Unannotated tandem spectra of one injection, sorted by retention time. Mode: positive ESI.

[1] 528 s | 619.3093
strong (>30%): 619.3090
medium (5-30%): 499.3586
weak (<5%): 133.0852 142.9353 177.1117 265.1023 371.2264 500.3623 540.3641

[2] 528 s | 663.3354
strong (>30%): 663.3354
weak (<5%): 311.2941 543.3872 544.3889 562.3987 563.3995 583.3681 661.3078

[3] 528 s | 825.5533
strong (>30%): 825.5530
weak (<5%): 133.0877 177.1084 821.6093

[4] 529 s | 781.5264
strong (>30%): 781.5277

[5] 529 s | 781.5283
strong (>30%): 781.5294

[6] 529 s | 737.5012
strong (>30%): 737.5023
weak (<5%): 133.0874

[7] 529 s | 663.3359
strong (>30%): 663.3358
weak (<5%): 133.0869 177.1111 184.0756 311.2934 339.1588 543.3860 544.3877

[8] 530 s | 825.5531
strong (>30%): 825.5560
medium (5-30%): 737.5046
weak (<5%): 738.5109

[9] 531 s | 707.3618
strong (>30%): 707.3611
weak (<5%): 133.0840 177.1107 184.0740 587.4127 588.4134 606.4257 607.4215

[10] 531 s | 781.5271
strong (>30%): 781.5273
weak (<5%): 693.4658 694.4794

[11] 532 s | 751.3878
strong (>30%): 751.3881
weak (<5%): 133.0860 631.4459 650.4530 651.4581 652.4594 693.4753

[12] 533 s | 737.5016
strong (>30%): 737.5021

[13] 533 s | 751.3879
strong (>30%): 751.3862
weak (<5%): 133.0857 631.4380 649.4531

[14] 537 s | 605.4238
strong (>30%): 605.4233

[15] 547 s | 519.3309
strong (>30%): 517.3711 519.3318
medium (5-30%): 474.1793
weak (<5%): 133.0880 144.0732

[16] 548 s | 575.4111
strong (>30%): 575.4130
weak (<5%): 220.0955

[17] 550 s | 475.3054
strong (>30%): 473.3446 475.3062
medium (5-30%): 133.0862 177.1102 399.3043
weak (<5%): 144.0750 377.2110

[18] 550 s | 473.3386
strong (>30%): 473.3430
weak (<5%): 289.1614 311.2920 333.1892 377.2097

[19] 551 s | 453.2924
strong (>30%): 453.2917
medium (5-30%): 133.0886

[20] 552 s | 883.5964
strong (>30%): 883.5938

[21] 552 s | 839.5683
strong (>30%): 839.5696
weak (<5%): 837.5762

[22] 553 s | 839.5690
strong (>30%): 839.5699
weak (<5%): 383.1738

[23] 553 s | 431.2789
strong (>30%): 429.3161 431.2802
medium (5-30%): 311.2960

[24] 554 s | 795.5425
strong (>30%): 795.5442
weak (<5%): 795.7147

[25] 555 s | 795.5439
strong (>30%): 795.5436
weak (<5%): 283.2633

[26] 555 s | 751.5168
strong (>30%): 751.5165
weak (<5%): 383.1828

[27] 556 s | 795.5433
strong (>30%): 795.5428
weak (<5%): 133.0856

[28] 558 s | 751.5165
strong (>30%): 751.5170
weak (<5%): 133.0865

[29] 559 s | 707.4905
strong (>30%): 707.4907
weak (<5%): 184.0721

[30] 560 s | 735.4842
strong (>30%): 735.4849
weak (<5%): 383.1773

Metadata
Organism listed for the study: Homo sapiens
Mass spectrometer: maXis
Run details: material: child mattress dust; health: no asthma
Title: Mattress Dust
